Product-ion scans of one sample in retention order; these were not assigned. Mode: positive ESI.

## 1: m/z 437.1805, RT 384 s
50-100%: [437.179]
10-50%: [107.086	119.086	355.153	355.189	373.162	373.207	401.154	419.161	419.210]

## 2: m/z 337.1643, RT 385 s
50-100%: [273.148	291.159	301.143	319.154	337.164]
10-50%: [157.101	231.138	245.154	255.139	259.132]

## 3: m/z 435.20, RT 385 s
50-100%: [311.164	353.175	371.188	399.182	417.195]
10-50%: [107.086	145.101	183.117	381.169	417.150]

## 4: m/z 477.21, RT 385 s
50-100%: [107.086	119.086	121.101	133.101	143.086	157.101	395.185	441.189	447.345	459.202]

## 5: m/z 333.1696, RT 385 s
50-100%: [315.159	333.169]
10-50%: [123.044	157.101	227.143	241.123	269.153	287.164	297.148	315.121]

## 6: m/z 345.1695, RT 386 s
50-100%: [345.169]
10-50%: [253.160	281.153	299.164	327.122	327.159]
0-10%: [157.102	171.117	197.133	309.148]

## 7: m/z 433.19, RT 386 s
50-100%: [433.190]
10-50%: [323.164	351.159	369.169	397.164	415.172]
0-10%: [107.085	109.065	159.117	211.112]

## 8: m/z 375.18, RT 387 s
50-100%: [375.180]
10-50%: [145.101	241.122	269.154	283.168	311.164	329.138	329.175	339.160	357.170]

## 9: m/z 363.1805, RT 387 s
50-100%: [299.164	345.171	363.183]
10-50%: [171.117	271.169	281.154	285.148	317.175	327.159	345.133]

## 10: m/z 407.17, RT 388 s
50-100%: [407.168]
10-50%: [325.150	325.177	343.154	343.191	361.165	371.146	371.189	389.154	389.206]

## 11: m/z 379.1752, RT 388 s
50-100%: [379.174]
10-50%: [255.138	269.154	287.164	297.148	301.143	315.159	333.169	343.154	361.165]

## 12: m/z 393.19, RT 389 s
50-100%: [329.175	357.170	375.181	393.191]
10-50%: [269.154	283.169	301.143	311.164	329.137	375.143]

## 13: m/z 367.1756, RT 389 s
50-100%: [257.153	285.148	303.159	321.170	331.154	349.165	367.179]
10-50%: [215.107	243.138	271.168]

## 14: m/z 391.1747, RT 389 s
50-100%: [149.023	391.174]
10-50%: [281.153	285.148	299.163	309.148	327.159	345.170	355.154	373.164]

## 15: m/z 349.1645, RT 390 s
50-100%: [285.148	303.159	331.154	349.164]
10-50%: [171.117	243.138	257.153	267.138	313.143	331.192]

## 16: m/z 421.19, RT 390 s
50-100%: [421.189]
10-50%: [269.153	297.148	311.163	329.175	339.159	357.170	375.179	385.163	403.174]

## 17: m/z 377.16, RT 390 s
50-100%: [377.158]
10-50%: [171.117	271.133	313.143	313.180	331.154	341.142	341.176	359.149	359.187]

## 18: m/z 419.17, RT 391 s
50-100%: [419.166]
10-50%: [327.157	355.152	383.191	401.149	401.204]
0-10%: [253.121	309.184	337.179	355.190]

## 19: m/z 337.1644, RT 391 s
50-100%: [273.149	291.158	319.154	337.164]
10-50%: [159.117	227.143	231.138	245.154	259.133	301.143]

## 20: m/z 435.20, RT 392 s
50-100%: [353.176	371.186	399.181	417.197	435.206]
10-50%: [133.101	157.102	371.148	389.199	417.150]

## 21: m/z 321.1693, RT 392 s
50-100%: [257.153	303.159	321.169]
10-50%: [159.117	171.117	173.133	215.144	261.149	275.164	285.148]

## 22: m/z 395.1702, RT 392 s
50-100%: [285.149	313.142	331.154	359.147	377.156	395.170]
10-50%: [271.133	313.180	349.165	359.188]

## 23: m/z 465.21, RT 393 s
50-100%: [107.086	109.065	119.086	157.101	159.117	175.112	199.112	383.185	401.196	447.347]

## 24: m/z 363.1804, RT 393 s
50-100%: [299.164	345.170	363.179]
10-50%: [257.154	271.169	281.153	285.148	317.175	327.159	345.133]

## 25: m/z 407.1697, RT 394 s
50-100%: [407.165]
10-50%: [315.159	325.144	325.180	343.154	343.191	371.148	371.188	389.154	389.204]

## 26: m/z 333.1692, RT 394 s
50-100%: [315.159	333.169]
10-50%: [123.044	171.117	185.132	227.143	241.159	269.154	287.164	297.148]

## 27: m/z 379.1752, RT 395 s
50-100%: [315.159	361.165	379.175]
10-50%: [255.138	269.154	273.149	297.148	301.144	333.170	343.154]

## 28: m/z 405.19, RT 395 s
50-100%: [405.191]
10-50%: [281.154	285.148	295.169	323.164	341.175	359.189	369.171	387.140	387.181]

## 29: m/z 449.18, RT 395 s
50-100%: [449.177]
10-50%: [107.086	119.086	145.101	339.196	367.192	413.199	431.159	431.211	447.346]

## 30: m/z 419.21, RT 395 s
50-100%: [173.096	355.156	355.191	373.163	383.187	401.148	401.203	419.205]
10-50%: [145.101	337.178]

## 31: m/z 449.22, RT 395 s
50-100%: [107.086	109.065	119.086	339.159	367.191	385.164	385.201	413.197	431.166	431.217]

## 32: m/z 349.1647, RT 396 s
50-100%: [285.148	331.154	349.164]
10-50%: [239.143	243.138	257.154	303.159	313.143	313.180	331.191]

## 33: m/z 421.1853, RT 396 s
50-100%: [421.189]
10-50%: [297.148	311.164	315.159	329.175	339.159	357.170	375.179	385.163	403.173]

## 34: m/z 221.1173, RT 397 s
50-100%: [161.096	165.055	203.107]
10-50%: [83.049	85.029	133.101	137.096	163.076	175.112	221.118]

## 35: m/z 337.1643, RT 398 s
50-100%: [231.138	245.154	255.137	273.148	291.159	301.143	319.154	337.164]
10-50%: [145.101	259.133]

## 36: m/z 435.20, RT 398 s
50-100%: [131.118	311.164	353.175	371.187	399.180	417.196]
10-50%: [121.102	145.101	173.097	325.180]

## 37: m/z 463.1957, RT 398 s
50-100%: [463.199]
10-50%: [107.086	119.086	157.101	159.117	187.112	399.179	427.172	445.186	447.347]

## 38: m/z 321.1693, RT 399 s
50-100%: [161.096	303.159	321.169]
10-50%: [143.086	171.117	215.143	243.138	257.154	275.164	285.148]

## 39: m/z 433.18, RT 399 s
50-100%: [107.085	309.150	323.166	341.177	369.171	369.210	387.177	397.206	415.170	415.219]

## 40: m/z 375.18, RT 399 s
50-100%: [375.180]
10-50%: [171.117	183.118	255.138	283.168	297.148	311.164	329.175	339.160	357.170]

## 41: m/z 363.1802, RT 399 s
50-100%: [299.164	345.170	363.180]
10-50%: [253.160	257.153	271.169	281.153	317.175	327.159	345.133]

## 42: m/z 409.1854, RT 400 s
50-100%: [299.164	327.159	345.170	373.162	391.176]
10-50%: [121.101	285.148	303.159	313.143	331.154]

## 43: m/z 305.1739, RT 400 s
50-100%: [287.163	305.175]
10-50%: [123.044	157.102	185.133	227.143	245.153	259.133	259.169	269.154]

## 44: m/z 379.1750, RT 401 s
50-100%: [379.174]
10-50%: [255.138	269.153	287.164	297.148	301.143	315.159	333.170	343.155	361.165]

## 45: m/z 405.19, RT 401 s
50-100%: [405.190]
10-50%: [145.101	299.163	313.179	323.164	341.175	359.186	369.170	387.133	387.182]

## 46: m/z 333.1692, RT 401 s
50-100%: [333.170]
10-50%: [121.065	123.044	157.101	185.132	213.127	255.137	269.153	287.164	315.159]

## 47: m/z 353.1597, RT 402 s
50-100%: [271.133	271.168	275.127	289.143	307.153	317.138	317.175	335.149	353.160]
10-50%: [229.123]

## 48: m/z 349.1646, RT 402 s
50-100%: [285.148	303.159	331.154	349.164]
10-50%: [157.101	229.122	243.139	257.154	313.143	331.191]

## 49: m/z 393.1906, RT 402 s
50-100%: [329.175	357.170	375.181	393.191]
10-50%: [241.123	269.154	311.164	315.159	347.186	375.135]

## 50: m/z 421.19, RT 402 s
50-100%: [421.189]
10-50%: [121.101	145.101	311.164	329.175	339.159	357.170	375.178	385.161	403.172]

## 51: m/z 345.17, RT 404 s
50-100%: [281.190	345.169]
10-50%: [213.127	281.154	299.164	327.158	327.196]
0-10%: [157.101	171.117	211.148]

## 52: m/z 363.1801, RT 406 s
50-100%: [345.169	363.180]
10-50%: [257.153	271.169	281.153	285.148	299.164	303.159	317.175	327.159]

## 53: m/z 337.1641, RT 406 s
50-100%: [231.138	245.154	273.149	291.159	301.143	319.154	337.163]
10-50%: [171.117	255.137	259.133]

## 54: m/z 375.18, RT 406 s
50-100%: [375.180]
10-50%: [255.138	283.169	311.163	329.175	339.159	357.170]
0-10%: [269.154	357.132	357.207]

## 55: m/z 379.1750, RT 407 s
50-100%: [315.158	361.165	379.174]
10-50%: [255.138	269.153	297.148	301.144	333.169	343.154	343.191]

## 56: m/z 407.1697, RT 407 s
50-100%: [407.166]
10-50%: [255.138	315.158	325.180	343.156	343.190	361.164	371.188	389.153	389.204]

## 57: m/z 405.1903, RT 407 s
50-100%: [405.190]
10-50%: [157.101	295.169	299.164	323.164	341.175	359.185	369.170	387.141	387.181]

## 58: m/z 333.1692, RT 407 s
50-100%: [333.169]
10-50%: [123.044	171.117	227.143	241.122	255.138	269.153	287.164	297.148	315.159]

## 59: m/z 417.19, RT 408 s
50-100%: [417.190]
10-50%: [157.101	311.163	353.175	371.186	381.170	399.180]
0-10%: [307.168	339.160	399.220]

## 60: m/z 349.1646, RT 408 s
50-100%: [331.154	349.164]
10-50%: [243.138	257.154	285.148	289.143	303.159	313.143	313.179	331.190]

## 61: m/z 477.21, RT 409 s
50-100%: [107.086	119.086	121.101	123.081	157.101	159.117	459.199]
10-50%: [81.070	161.096	187.112]

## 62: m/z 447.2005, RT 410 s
50-100%: [365.174	411.180	429.191]
10-50%: [93.070	107.086	133.101	145.101	159.117	337.179	383.186]

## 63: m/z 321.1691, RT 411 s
50-100%: [275.164	303.159	321.169]
10-50%: [171.117	173.133	229.159	243.138	257.154	261.149	285.148]

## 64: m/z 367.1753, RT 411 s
50-100%: [243.138	285.148	303.158	331.153	349.165]
10-50%: [171.117	229.123	271.133	321.170	331.191]

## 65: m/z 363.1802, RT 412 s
50-100%: [299.164	345.170	363.180]
10-50%: [171.117	257.153	271.169	281.153	285.148	317.175	327.159]

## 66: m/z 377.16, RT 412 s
50-100%: [359.148	377.158]
10-50%: [243.101	257.117	303.122	313.143	313.179	331.154	341.176	359.187]

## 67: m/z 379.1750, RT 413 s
50-100%: [315.159	361.165	379.174]
10-50%: [255.138	269.153	297.148	301.144	319.155	333.170	343.154]

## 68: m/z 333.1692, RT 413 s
50-100%: [333.169]
10-50%: [123.044	157.101	171.117	185.133	227.143	269.154	287.164	297.148	315.159]

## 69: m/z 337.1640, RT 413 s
50-100%: [245.153	273.148	291.159	319.154	337.163]
10-50%: [227.144	231.139	255.138	259.133	301.143]

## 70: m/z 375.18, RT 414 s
50-100%: [375.179]
10-50%: [269.153	283.169	311.164	329.175	339.159	357.170]
0-10%: [171.117	173.096	329.138]

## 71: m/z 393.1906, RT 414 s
50-100%: [329.175	375.181	393.191]
10-50%: [269.154	283.169	297.148	311.164	315.158	347.187	357.170]

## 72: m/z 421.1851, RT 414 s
50-100%: [421.185]
10-50%: [107.086	171.117	297.147	329.175	339.197	357.169	375.181	385.202	403.170]

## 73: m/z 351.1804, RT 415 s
50-100%: [287.164	305.175	315.158	333.170	351.180]
10-50%: [159.117	171.117	259.168	269.153	273.148]

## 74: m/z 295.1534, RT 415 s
50-100%: [121.101	191.107	231.138	259.133	277.143]
10-50%: [111.044	161.132	189.127	213.128	249.148]

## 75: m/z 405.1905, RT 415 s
50-100%: [405.190]
10-50%: [161.096	295.168	323.164	327.159	341.175	359.185	369.170	387.142	387.180]

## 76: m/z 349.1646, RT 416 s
50-100%: [303.159	331.154	349.164]
10-50%: [157.101	257.153	267.138	285.148	313.143	313.180	331.191]

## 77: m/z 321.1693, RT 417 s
50-100%: [275.164	303.159	321.169]
10-50%: [171.117	187.112	215.143	229.159	243.138	257.154	285.148]

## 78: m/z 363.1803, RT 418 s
50-100%: [345.170	363.180]
10-50%: [239.143	253.159	257.154	271.169	281.154	299.164	317.175	327.159]

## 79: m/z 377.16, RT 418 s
50-100%: [377.157]
10-50%: [271.168	285.148	313.143	313.179	331.154	331.191	341.175	359.148	359.186]

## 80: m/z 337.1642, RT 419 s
50-100%: [259.133	319.154	337.164]
10-50%: [213.127	231.138	245.154	273.148	291.158	301.143	320.157]

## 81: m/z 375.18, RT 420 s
50-100%: [375.179]
10-50%: [269.154	283.168	311.164	329.175	339.159	357.169]
0-10%: [209.133	297.149	357.207]

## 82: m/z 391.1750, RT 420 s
50-100%: [149.023	391.174]
10-50%: [285.149	327.159	327.196	331.153	345.170	355.191	373.165	373.204]

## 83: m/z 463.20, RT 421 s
50-100%: [463.195]
10-50%: [95.086	105.070	107.085	119.086	201.091	399.177	427.216	445.183	447.348]

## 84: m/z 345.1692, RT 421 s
50-100%: [345.169]
10-50%: [281.154	299.163	327.158]
0-10%: [119.085	157.101	211.112	271.169	309.147	327.122]

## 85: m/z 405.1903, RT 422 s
50-100%: [405.189]
10-50%: [145.101	295.169	299.164	323.165	327.158	341.175	359.185	369.170	387.180]

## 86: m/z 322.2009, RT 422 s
50-100%: [322.201]
10-50%: [121.065	304.190]
0-10%: [124.076	138.091	192.138	220.133	222.148	238.144	286.180]

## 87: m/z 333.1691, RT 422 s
50-100%: [287.164	315.159	333.169]
10-50%: [123.044	157.102	171.117	227.144	241.159	269.153	297.148]

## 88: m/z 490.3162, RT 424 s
50-100%: [110.097	490.317]
10-50%: [472.307]
0-10%: [81.070	93.070	95.085	109.065	135.081	163.111	416.316]

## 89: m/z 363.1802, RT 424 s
50-100%: [299.164	345.170	363.179]
10-50%: [243.138	257.153	271.169	281.154	285.148	317.175	327.159]

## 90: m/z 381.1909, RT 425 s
50-100%: [121.101	157.102	243.138	257.154	271.169	299.164	303.159	317.175	345.170	363.182]

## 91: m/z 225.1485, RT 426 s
50-100%: [109.101]
10-50%: [107.085	121.101	147.117	149.096	165.128	189.127	207.138	225.148]
0-10%: [95.085]

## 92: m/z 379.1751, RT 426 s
50-100%: [315.158	361.165	379.175]
10-50%: [171.118	269.153	297.148	301.142	315.195	333.169	343.155]

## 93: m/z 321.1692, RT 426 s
50-100%: [303.159	321.169]
10-50%: [145.101	159.117	173.096	215.143	243.138	257.154	275.164	285.148]

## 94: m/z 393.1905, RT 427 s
50-100%: [375.180	393.190]
10-50%: [269.155	283.169	297.148	311.163	329.175	347.187	357.170	375.134]

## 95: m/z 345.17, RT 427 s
50-100%: [345.168]
10-50%: [281.154	299.164	327.159]
0-10%: [157.102	197.132	253.159	257.153	285.149	309.148]

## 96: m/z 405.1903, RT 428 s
50-100%: [405.190]
10-50%: [199.112	295.168	313.179	323.164	341.175	341.212	359.186	369.170	387.180]

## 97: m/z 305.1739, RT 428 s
50-100%: [305.173]
10-50%: [79.054	123.044	157.101	185.133	191.107	241.159	259.170	269.153	287.164]

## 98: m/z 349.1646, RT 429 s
50-100%: [331.154	349.162]
10-50%: [243.138	257.154	285.148	285.184	303.159	313.143	313.180	331.191]

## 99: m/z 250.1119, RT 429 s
50-100%: [182.050	250.112]
10-50%: [194.049]
0-10%: [134.046	165.023]

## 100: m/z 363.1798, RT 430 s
50-100%: [345.170	363.179]
10-50%: [239.144	257.153	271.169	281.153	285.148	299.164	317.175	327.159]

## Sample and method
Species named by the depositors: Pseudonitzschia
Mass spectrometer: Q-Exactive
Dataset: Pseudonitzschia Metabolomes
Accession: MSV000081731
